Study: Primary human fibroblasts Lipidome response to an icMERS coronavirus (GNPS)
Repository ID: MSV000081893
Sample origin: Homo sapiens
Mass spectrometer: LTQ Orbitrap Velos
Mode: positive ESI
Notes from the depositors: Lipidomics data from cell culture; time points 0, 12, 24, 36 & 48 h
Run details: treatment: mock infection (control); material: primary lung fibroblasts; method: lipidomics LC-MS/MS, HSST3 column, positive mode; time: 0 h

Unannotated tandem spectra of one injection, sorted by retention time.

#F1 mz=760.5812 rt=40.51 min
**over 50%** 184.0557
**15 to 50%** 505.1813
**4 to 15%** 743.6116; 742.7629; 575.5403; 504.2662; 431.1730; 283.1436; 282.0222; 281.0352

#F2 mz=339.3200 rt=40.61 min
**over 50%** 267.2294
**4 to 15%** 322.3366; 321.2638; 304.3238; 267.8483; 249.2361; 137.0788; 111.0942; 109.0973; 97.0953

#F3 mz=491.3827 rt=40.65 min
**over 50%** 473.4367
**15 to 50%** 433.4035
**4 to 15%** 482.9837; 474.3672; 455.4898; 435.3915; 434.4417; 431.4390; 378.3497; 123.0313

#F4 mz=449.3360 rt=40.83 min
**over 50%** 431.3769
**15 to 50%** 413.4849; 391.4395
**4 to 15%** 432.4060; 419.4103; 417.3768; 393.2716; 392.4236; 389.3412; 123.0532

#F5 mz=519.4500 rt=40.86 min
**over 50%** 407.3609; 406.3379
**15 to 50%** 504.4810; 501.4749; 405.3627; 364.3401
**4 to 15%** 503.4722; 447.4102; 365.4161; 363.2887

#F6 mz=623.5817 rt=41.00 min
**over 50%** 339.3047; 337.3302; 286.2366
**15 to 50%** 606.6682; 605.5942; 567.4632; 547.6353
**4 to 15%** 588.5765; 565.6000; 269.2778

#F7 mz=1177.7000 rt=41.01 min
**over 50%** 886.6098
**15 to 50%** 885.6077
**4 to 15%** 1177.7037; 1133.7142; 884.6063
**up to 4%** 1159.6997; 724.5635; 723.5567; 476.1345

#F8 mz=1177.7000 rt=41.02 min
**over 50%** 886.7147
**15 to 50%** 885.7150; 884.7191
**4 to 15%** 1159.9235
**up to 4%** 1133.8479; 887.5485

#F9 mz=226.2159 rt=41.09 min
**over 50%** 167.1178
**15 to 50%** 209.1568; 208.1760; 166.0629; 150.1530; 100.0988; 86.0727
**4 to 15%** 168.0280; 155.1575; 141.1396

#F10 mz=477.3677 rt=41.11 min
**over 50%** 459.5055
**15 to 50%** 460.4266
**4 to 15%** 441.5269; 421.3670; 419.3584; 403.3038; 389.3913; 351.7535; 323.0875; 123.0813

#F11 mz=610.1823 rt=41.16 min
**over 50%** 356.0693; 355.0691
**15 to 50%** 300.0615; 299.0608; 286.0089; 285.0087; 239.0942; 221.0837; 149.0445
**4 to 15%** 281.0505

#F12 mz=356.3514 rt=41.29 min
**over 50%** 339.2779; 338.3380; 326.3538
**15 to 50%** 300.3472
**4 to 15%** 328.3538; 321.3294; 298.3625; 297.2193; 296.2344; 268.2172

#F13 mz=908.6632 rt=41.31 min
**over 50%** 255.2102; 227.1474
**15 to 50%** 891.6649
**4 to 15%** 255.9225; 227.8221
**up to 4%** 559.5052; 531.4204; 515.4841; 487.4372; 431.2458

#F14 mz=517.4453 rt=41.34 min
**over 50%** 405.3499
**15 to 50%** 363.3521
**4 to 15%** 502.4999; 445.5017; 406.0514
**up to 4%** 499.4173; 251.1982

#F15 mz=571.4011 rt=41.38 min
**over 50%** 554.5126; 553.5712
**15 to 50%** 562.9395; 552.8319; 515.5657; 513.3386; 511.3433; 371.3469; 370.3904; 369.3183

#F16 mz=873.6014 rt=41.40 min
**over 50%** 786.6146; 688.4976
**15 to 50%** 856.6393; 855.8212; 855.0250; 815.6954; 814.6162; 788.5177; 787.6921
**4 to 15%** 525.3951

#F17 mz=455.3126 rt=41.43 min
**over 50%** 438.4588; 436.7692; 413.4345; 315.2671
**15 to 50%** 423.4752; 409.0198; 399.4284; 395.2837; 329.1880; 245.2376

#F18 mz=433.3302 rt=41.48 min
**over 50%** 289.1646; 275.0819; 141.0537; 127.0825; 85.0754
**15 to 50%** 415.3663; 321.0269; 307.1802; 293.1699; 99.0699

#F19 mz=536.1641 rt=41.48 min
**over 50%** 299.0610; 281.0504; 149.0445
**15 to 50%** 415.0355; 359.0275; 344.9756
**4 to 15%** 341.0169; 223.0630; 221.0838; 167.0550

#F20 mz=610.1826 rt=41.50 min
**over 50%** 355.0691
**15 to 50%** 299.0609; 285.0088; 239.0943; 221.0839; 149.0445
**4 to 15%** 418.9943; 415.0352; 400.9837; 281.0504

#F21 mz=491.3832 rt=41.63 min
**over 50%** 473.5188
**4 to 15%** 483.0082; 474.4526; 472.4859; 463.4530; 455.5147; 435.4926; 433.5078; 431.4989; 403.3583

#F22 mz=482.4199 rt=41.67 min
**over 50%** 308.3824
**15 to 50%** 465.4894; 464.4996
**4 to 15%** 408.4123; 404.4660; 365.3944; 214.1187
**up to 4%** 268.3378; 154.0988; 137.0654

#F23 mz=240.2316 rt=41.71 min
**over 50%** 181.1227
**15 to 50%** 223.1719; 222.1317; 100.1007
**4 to 15%** 205.2298; 204.2469; 198.1884; 180.0581
**up to 4%** 143.1332; 140.1538

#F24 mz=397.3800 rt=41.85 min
**over 50%** 379.3951
**15 to 50%** 380.3315; 378.3993; 269.3225
**4 to 15%** 365.3952; 361.3362; 341.3597; 339.3083; 338.4102; 267.3068

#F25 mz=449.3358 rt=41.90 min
**over 50%** 431.3785
**4 to 15%** 433.2182; 432.3957; 413.4338; 403.3953; 393.3440; 391.3341; 389.4239; 123.0886; 109.1446

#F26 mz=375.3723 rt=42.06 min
**over 50%** 357.3001
**15 to 50%** 358.2372; 319.3393; 165.1418
**4 to 15%** 329.4033; 317.2480; 193.1760; 151.0567; 134.9987; 95.0937

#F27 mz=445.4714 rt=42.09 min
**over 50%** 132.1203
**15 to 50%** 429.1908; 427.4673
**4 to 15%** 307.3123
**up to 4%** 389.3960; 341.0194; 289.3363; 149.1092; 141.1599; 139.1502

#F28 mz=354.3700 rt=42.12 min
**over 50%** 296.2865
**15 to 50%** 336.2959; 295.3034
**4 to 15%** 337.2677; 322.3713; 310.3198; 277.3087
**up to 4%** 318.3733; 297.2497; 103.1426

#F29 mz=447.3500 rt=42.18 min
**over 50%** 431.0903; 429.3439; 289.1592; 141.0313
**15 to 50%** 391.3521; 389.4284; 316.3796; 307.2030; 99.0816; 85.0550

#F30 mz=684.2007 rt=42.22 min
**over 50%** 359.0273; 341.0165; 149.0444
**15 to 50%** 355.0688; 299.0610; 285.0086; 239.0940; 225.0422; 221.0836
**4 to 15%** 400.9833

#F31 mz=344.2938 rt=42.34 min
**over 50%** 327.1817
**15 to 50%** 326.2115; 254.2508
**4 to 15%** 312.3536; 309.2955; 308.2523; 299.2076; 298.2694; 255.1643; 241.2931

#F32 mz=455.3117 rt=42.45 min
**over 50%** 437.4347
**15 to 50%** 438.4174; 436.6966; 413.4548; 399.3418; 397.3444; 395.2906; 315.1657
**4 to 15%** 371.3055; 329.1763

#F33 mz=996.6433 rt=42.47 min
**over 50%** 978.9648
**15 to 50%** 979.9720; 960.4110; 896.8397; 702.4247; 698.7101; 492.5808
**4 to 15%** 936.9983; 857.9026; 713.7700

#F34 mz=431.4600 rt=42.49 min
**over 50%** 314.3407; 118.1224
**15 to 50%** 98.9840
**4 to 15%** 361.0254; 210.9495; 208.9524
**up to 4%** 413.0751; 343.0141; 320.9179; 149.0443

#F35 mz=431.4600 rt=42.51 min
**over 50%** 320.9900; 118.1202
**15 to 50%** 413.4030; 343.1014; 318.9991
**4 to 15%** 414.3999; 375.4492; 321.9725; 211.0551; 209.0156

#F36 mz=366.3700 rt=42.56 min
**over 50%** 348.3448; 284.3463
**15 to 50%** 308.3702
**4 to 15%** 349.3137; 311.2477; 310.3838; 307.3174; 306.2907; 305.3247; 268.2413

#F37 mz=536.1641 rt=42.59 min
**over 50%** 299.0609; 281.0504; 149.0445
**15 to 50%** 415.0354; 359.0276; 344.9755
**4 to 15%** 341.0168; 223.0630; 221.0838; 167.0550

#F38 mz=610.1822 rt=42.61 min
**over 50%** 355.0688
**15 to 50%** 299.0607; 285.0087; 283.2624; 227.1998; 221.0836; 149.0444
**4 to 15%** 281.0504; 255.2307; 239.0940

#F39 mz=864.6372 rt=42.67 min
**over 50%** 255.2312; 227.1670
**15 to 50%** 847.7081; 509.2571
**4 to 15%** 846.9221; 515.4659; 463.2793
**up to 4%** 777.6215; 487.4468; 227.8942

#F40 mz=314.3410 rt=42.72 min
**over 50%** 296.3636
**4 to 15%** 297.2129

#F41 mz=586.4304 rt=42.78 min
**over 50%** 569.5209; 568.6000
**15 to 50%** 551.5070; 530.4780; 528.6036; 527.9424
**4 to 15%** 576.1779; 550.5098; 526.5261; 455.4905

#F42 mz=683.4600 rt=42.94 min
**over 50%** 665.5956; 552.7018; 370.4245
**15 to 50%** 664.6720; 625.5765; 624.6013; 623.5526; 563.7310; 429.2343; 283.3169

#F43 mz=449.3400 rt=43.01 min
**over 50%** 431.4206
**4 to 15%** 432.3901; 393.3258; 391.4664; 389.3998; 165.1461; 151.1574; 123.1283; 109.0989
**up to 4%** 309.2553

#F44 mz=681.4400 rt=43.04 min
**over 50%** 184.0728
**15 to 50%** 557.4725; 556.4690; 283.2624
**4 to 15%** 363.1732; 323.2570; 284.2666; 227.1998; 185.0761
**up to 4%** 200.8394

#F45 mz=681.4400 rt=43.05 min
**over 50%** 663.6377; 557.5217; 556.6031; 184.0390
**15 to 50%** 645.4250; 625.3776; 623.4477; 621.4604; 323.2024; 283.2492

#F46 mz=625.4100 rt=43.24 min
**over 50%** 607.4597
**15 to 50%** 569.4236; 533.4003; 517.4494; 515.4216
**4 to 15%** 568.4675; 503.4713; 411.3727; 341.1630; 251.0726

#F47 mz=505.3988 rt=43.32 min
**over 50%** 487.5669
**4 to 15%** 497.0910; 488.4348; 486.4846; 469.4541; 459.5317; 449.0796; 447.3874; 445.4398; 417.3701

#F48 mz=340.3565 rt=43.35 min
**over 50%** 322.3662
**15 to 50%** 323.3241; 266.3096
**4 to 15%** 325.0246; 304.3713; 296.3494; 294.3041; 284.3523; 281.2444; 280.1996

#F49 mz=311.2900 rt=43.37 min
**over 50%** 293.2150
**15 to 50%** 294.2979; 275.3439; 265.2829; 191.2199
**4 to 15%** 279.2617; 251.1700; 167.1755; 123.0850; 109.0999

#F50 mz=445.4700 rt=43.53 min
**over 50%** 314.3873; 132.0663
**15 to 50%** 429.1229
**4 to 15%** 428.5050; 427.3672; 389.2690; 307.2671; 289.1683; 189.1038; 139.0251

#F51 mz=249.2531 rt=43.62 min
**over 50%** 132.1242
**15 to 50%** 118.1157
**4 to 15%** 231.1792
**up to 4%** 232.1811; 207.1061; 193.1730; 191.1463

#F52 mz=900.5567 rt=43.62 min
**over 50%** 184.0727
**15 to 50%** 309.2774; 281.2469
**4 to 15%** 685.9509; 466.0255; 343.4128; 188.1491; 168.0941; 154.8997; 133.0850

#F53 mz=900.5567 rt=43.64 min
**over 50%** 883.7155; 882.7012; 715.7527; 309.2474; 281.3289
**15 to 50%** 868.6895; 828.8335; 824.9739; 780.6461; 738.6630

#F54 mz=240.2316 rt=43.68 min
**over 50%** 181.1971
**15 to 50%** 222.1925; 164.1699
**4 to 15%** 182.1446; 155.0901; 141.1645
**up to 4%** 206.2592; 204.1793; 194.1856; 169.2010

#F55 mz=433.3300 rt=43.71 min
**over 50%** 289.1430; 275.0823; 141.0795
**15 to 50%** 415.2575; 322.9064; 320.9006; 307.1732; 148.9534; 127.0536; 85.0495

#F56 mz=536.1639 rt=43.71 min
**over 50%** 299.0611; 281.0505; 149.0446
**15 to 50%** 415.0357; 359.0278; 344.9757
**4 to 15%** 341.0169; 223.0631; 221.0840; 167.0551

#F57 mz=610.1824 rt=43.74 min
**over 50%** 355.0692
**15 to 50%** 299.0610; 285.0089; 239.0944; 221.0838; 149.0446
**4 to 15%** 418.9943; 415.0356; 400.9839; 281.0504

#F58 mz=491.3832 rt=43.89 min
**over 50%** 473.4095
**15 to 50%** 431.4135
**4 to 15%** 474.4148; 459.4722; 455.4207; 435.4494; 434.4885; 433.4764; 417.4362; 123.1397

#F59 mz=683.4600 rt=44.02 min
**over 50%** 429.1438
**15 to 50%** 665.5275; 552.8029; 355.1098; 341.0490
**4 to 15%** 666.3925; 639.5670; 625.5811; 563.7237; 370.4199

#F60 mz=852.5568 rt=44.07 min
**over 50%** 765.4415; 184.0726
**4 to 15%** 667.0557; 652.2368; 509.2010; 437.2011; 340.3577; 319.9802; 109.1020; 99.8818

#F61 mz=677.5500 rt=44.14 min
**over 50%** 184.0729
**15 to 50%** 185.0766
**4 to 15%** 186.0773
**up to 4%** 124.9995

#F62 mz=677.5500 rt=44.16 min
**over 50%** 184.0029
**15 to 50%** 659.6181; 185.0046
**4 to 15%** 621.5553; 555.5297; 186.0156
**up to 4%** 660.5732; 658.8065; 641.4674; 617.4338

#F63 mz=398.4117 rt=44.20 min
**over 50%** 381.3674; 380.4516
**15 to 50%** 342.3826; 299.1311
**4 to 15%** 368.3895; 366.3926; 363.4028; 356.4041; 353.4043; 338.3551

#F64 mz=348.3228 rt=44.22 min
**over 50%** 331.2247; 330.3424
**15 to 50%** 313.2635; 271.2252
**4 to 15%** 320.3564; 304.0663; 288.2971; 265.3102; 263.0696; 222.1092

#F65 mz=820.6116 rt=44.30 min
**over 50%** 255.2531; 227.1928
**15 to 50%** 803.6945
**4 to 15%** 802.7489
**up to 4%** 761.6090; 733.6705; 635.6230; 515.5383; 487.4511; 481.2621

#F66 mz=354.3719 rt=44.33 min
**over 50%** 336.3016
**15 to 50%** 337.2819; 318.3175; 308.3364; 284.2893; 267.1548; 175.1367; 103.0402
**4 to 15%** 296.2784; 268.2624

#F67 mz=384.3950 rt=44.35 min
**over 50%** 366.3720
**15 to 50%** 323.3298
**4 to 15%** 367.3556; 356.3800; 356.3565; 338.3745; 338.3425; 300.3247; 212.2366; 97.1010

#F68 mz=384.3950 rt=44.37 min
**over 50%** 366.4171
**15 to 50%** 367.3700
**4 to 15%** 323.3446
**up to 4%** 354.4077; 349.3933; 348.3771; 331.3862; 328.4044; 324.1899; 300.3415

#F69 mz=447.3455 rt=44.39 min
**over 50%** 307.1708; 289.0847; 141.0783
**15 to 50%** 99.0622; 85.0794
**4 to 15%** 166.9394; 148.9626
**up to 4%** 431.0278; 429.5232; 307.9741

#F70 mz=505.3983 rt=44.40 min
**over 50%** 487.4564
**15 to 50%** 488.4090; 449.3927
**4 to 15%** 486.3897; 448.2610; 447.4799; 445.3908; 417.3306; 377.4184; 283.1200

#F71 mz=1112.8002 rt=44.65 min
**over 50%** 283.2623; 255.2309; 227.1998
**up to 4%** 155.0700; 133.0854; 111.0437; 99.0438

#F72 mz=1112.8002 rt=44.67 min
**over 50%** 283.2656
**15 to 50%** 1095.8679; 255.1940
**4 to 15%** 227.1640
**up to 4%** 869.7842; 813.6036; 569.4340; 437.3803; 359.2401; 287.1781

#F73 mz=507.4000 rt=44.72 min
**over 50%** 489.4922
**15 to 50%** 447.3649
**4 to 15%** 490.4090; 471.4975; 461.4896; 451.3818; 449.4839; 448.4329; 419.4655; 329.3298

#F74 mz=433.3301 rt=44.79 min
**over 50%** 289.2137; 275.1209
**15 to 50%** 415.4195; 322.9863; 320.9931; 293.2720; 149.0121; 141.0536; 127.1056; 85.1030

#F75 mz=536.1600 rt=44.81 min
**over 50%** 299.0609; 281.0504; 149.0445
**15 to 50%** 415.0353; 344.9754; 167.0550
**4 to 15%** 359.0275; 341.0165; 223.0629; 221.0837

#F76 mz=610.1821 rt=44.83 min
**over 50%** 355.0692; 285.0090; 221.0839
**15 to 50%** 418.9945; 400.9842; 344.9759; 299.0610; 281.0505; 239.0945; 149.0446

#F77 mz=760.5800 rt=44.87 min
**over 50%** 575.5670; 183.9776
**4 to 15%** 743.7178; 742.5079; 701.5260; 619.6138; 505.1236; 431.1554; 282.9960; 280.9818

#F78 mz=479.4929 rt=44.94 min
**over 50%** 461.4932; 140.1110
**15 to 50%** 433.5089; 405.4620
**4 to 15%** 462.4494; 460.5486; 443.4512; 423.3757; 419.3625
**up to 4%** 421.3895

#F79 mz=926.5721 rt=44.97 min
**over 50%** 909.7268; 908.7639; 776.5938
**15 to 50%** 895.2852; 890.9802; 867.7510; 841.6680; 806.4319; 765.4977; 665.7023

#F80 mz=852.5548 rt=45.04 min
**over 50%** 765.5240; 184.0210
**4 to 15%** 834.7064; 793.5699; 667.6559
**up to 4%** 794.7437; 792.5632; 767.7393; 766.5364; 568.4277

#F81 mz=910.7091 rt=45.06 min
**over 50%** 650.6729
**15 to 50%** 893.7308; 892.7516; 851.6902; 850.7406; 825.5819; 649.7241; 339.2844
**4 to 15%** 875.8107; 823.5565

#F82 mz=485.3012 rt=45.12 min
**over 50%** 467.5275
**15 to 50%** 468.4294; 429.3965
**4 to 15%** 450.4047; 449.4045; 439.4704; 427.4554; 425.3855; 424.4089; 359.2527

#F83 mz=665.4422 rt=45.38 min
**over 50%** 647.6943; 609.5212; 607.6211
**15 to 50%** 648.6140; 646.9236; 608.5643; 605.6525; 553.3849; 541.5604
**4 to 15%** 630.6609

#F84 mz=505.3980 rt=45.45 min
**over 50%** 497.2027; 417.3213
**15 to 50%** 486.7393; 476.1377; 449.5044; 448.0417; 445.4124; 441.1541; 277.3207; 215.2517

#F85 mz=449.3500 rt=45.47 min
**over 50%** 431.5157; 291.1754; 290.2108; 142.1078; 141.1432
**15 to 50%** 309.2234; 308.2415; 289.2196; 99.1116; 85.0893

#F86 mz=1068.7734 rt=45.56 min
**over 50%** 283.2624; 255.2310; 227.1999
**up to 4%** 309.2773; 155.0699; 133.0853; 125.0592; 111.0438; 99.0438; 95.0854

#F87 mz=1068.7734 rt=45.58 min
**over 50%** 283.2263; 255.2117
**15 to 50%** 227.1563
**4 to 15%** 1051.8486; 1050.9813; 283.8572
**up to 4%** 543.5259; 415.3588; 387.3290; 327.2855

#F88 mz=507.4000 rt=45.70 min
**over 50%** 489.5188
**15 to 50%** 448.4362
**4 to 15%** 490.5309; 475.3747; 471.5000; 461.4455; 451.4841; 447.5426; 225.1236
**up to 4%** 433.4695

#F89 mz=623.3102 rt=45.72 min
**over 50%** 606.1805
**15 to 50%** 567.3757; 322.0134; 267.2148
**4 to 15%** 604.7401
**up to 4%** 607.1745; 563.5450; 511.3988; 339.3852; 249.3062

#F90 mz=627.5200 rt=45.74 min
**over 50%** 341.3041; 340.2849; 314.3382
**15 to 50%** 339.3076
**4 to 15%** 609.5144; 271.2148; 270.1706; 203.1133
**up to 4%** 269.1927; 204.2033

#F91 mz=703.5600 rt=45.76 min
**over 50%** 184.0674
**15 to 50%** 685.6932; 185.0540
**4 to 15%** 684.5773; 186.0452
**up to 4%** 686.6169; 643.5596

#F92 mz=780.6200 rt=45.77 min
**over 50%** 255.2311; 227.2001
**15 to 50%** 184.0729
**4 to 15%** 185.0766
**up to 4%** 186.0774

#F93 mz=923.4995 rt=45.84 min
**over 50%** 663.5630
**15 to 50%** 343.2132; 298.9533
**4 to 15%** 681.5487; 641.3549; 619.4120; 585.3721; 567.3391; 479.2355; 457.3263

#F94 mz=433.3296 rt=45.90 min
**over 50%** 415.4309; 322.9535; 320.9483; 289.0501; 275.0902; 148.9973; 141.1056; 127.0839
**15 to 50%** 416.3258; 307.2226

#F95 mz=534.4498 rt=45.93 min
**over 50%** 516.5653
**15 to 50%** 517.5011; 461.5490
**4 to 15%** 515.8433; 499.4312; 498.5518; 479.3449; 476.5192; 447.4799; 306.7854

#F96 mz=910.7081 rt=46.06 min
**over 50%** 285.0225; 283.0180
**15 to 50%** 650.5099; 284.0215
**4 to 15%** 649.5099; 648.5023; 628.5273; 340.2906; 286.0266; 265.0073

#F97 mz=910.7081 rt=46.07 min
**over 50%** 650.6733; 649.5856; 648.5962
**15 to 50%** 651.6448; 283.0130
**4 to 15%** 910.7111; 893.8047; 875.8483; 628.6872; 285.0472

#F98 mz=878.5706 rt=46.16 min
**over 50%** 861.6693; 860.7209; 791.5989
**15 to 50%** 820.6981; 818.6808; 802.6709; 693.5890; 623.6352; 524.3929; 309.2531

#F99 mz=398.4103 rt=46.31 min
**over 50%** 380.3871; 356.3876; 338.3768
**15 to 50%** 368.3876
**4 to 15%** 370.3301; 111.1166; 97.1009
**up to 4%** 299.2561; 125.1309; 111.0441

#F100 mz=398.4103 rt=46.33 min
**over 50%** 380.3887
**15 to 50%** 381.3726; 368.4499; 356.4100; 338.3482; 299.1496
**4 to 15%** 398.4128; 370.4452; 363.3444; 352.3896
